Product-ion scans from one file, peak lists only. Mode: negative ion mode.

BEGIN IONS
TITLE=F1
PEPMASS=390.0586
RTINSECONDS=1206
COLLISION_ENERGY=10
390.0580 100
187.0064 1
254.9939 1
END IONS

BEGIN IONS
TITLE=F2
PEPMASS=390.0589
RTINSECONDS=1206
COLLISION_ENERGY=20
390.0584 100
342.0914 22
343.0945 3
187.0067 2
END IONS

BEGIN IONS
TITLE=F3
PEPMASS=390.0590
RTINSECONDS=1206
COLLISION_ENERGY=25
390.0584 100
342.0915 90
343.0947 13
187.0068 3
END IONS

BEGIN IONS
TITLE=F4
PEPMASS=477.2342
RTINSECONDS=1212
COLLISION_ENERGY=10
477.2334 100
477.1983 1
476.2774 1
END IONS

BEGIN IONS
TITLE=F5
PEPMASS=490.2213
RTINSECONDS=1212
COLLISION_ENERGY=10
490.2205 100
431.1469 3
458.1950 2
189.1279 1
END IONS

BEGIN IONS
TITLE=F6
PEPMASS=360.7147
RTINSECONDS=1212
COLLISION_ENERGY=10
360.7141 100
187.0065 6
291.8829 2
157.0111 2
224.9984 1
292.9866 1
END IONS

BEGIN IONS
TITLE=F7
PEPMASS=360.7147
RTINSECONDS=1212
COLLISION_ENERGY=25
360.7141 100
187.0064 8
157.0112 3
126.9043 3
331.1911 2
247.8929 1
203.9030 1
89.0235 1
174.9553 1
343.2123 1
END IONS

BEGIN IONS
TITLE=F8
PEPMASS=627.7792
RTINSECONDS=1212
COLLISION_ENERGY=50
154.0154 100
155.0471 91
96.0101 81
98.0257 56
171.0419 47
193.0263 29
398.2779 27
74.0258 26
110.0257 24
109.0417 24
114.0207 24
327.2405 22
214.1570 19
309.2299 17
END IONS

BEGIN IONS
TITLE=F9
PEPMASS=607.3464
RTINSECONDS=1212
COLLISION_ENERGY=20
607.3454 100
213.1239 1
END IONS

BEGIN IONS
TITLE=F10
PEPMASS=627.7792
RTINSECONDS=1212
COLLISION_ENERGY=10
627.7780 100
618.7724 19
619.2740 11
610.2644 2
619.7751 2
609.7668 1
END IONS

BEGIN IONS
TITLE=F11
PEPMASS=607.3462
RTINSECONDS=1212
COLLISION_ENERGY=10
607.3452 100
END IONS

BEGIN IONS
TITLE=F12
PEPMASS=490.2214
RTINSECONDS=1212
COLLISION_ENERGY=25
189.1288 100
233.1185 27
224.0695 18
490.2207 18
190.1321 10
265.1447 9
458.1950 8
242.0799 6
168.0434 6
251.1291 6
152.9961 5
215.1080 5
135.0819 5
122.9854 4
END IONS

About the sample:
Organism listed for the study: Homo sapiens
Project: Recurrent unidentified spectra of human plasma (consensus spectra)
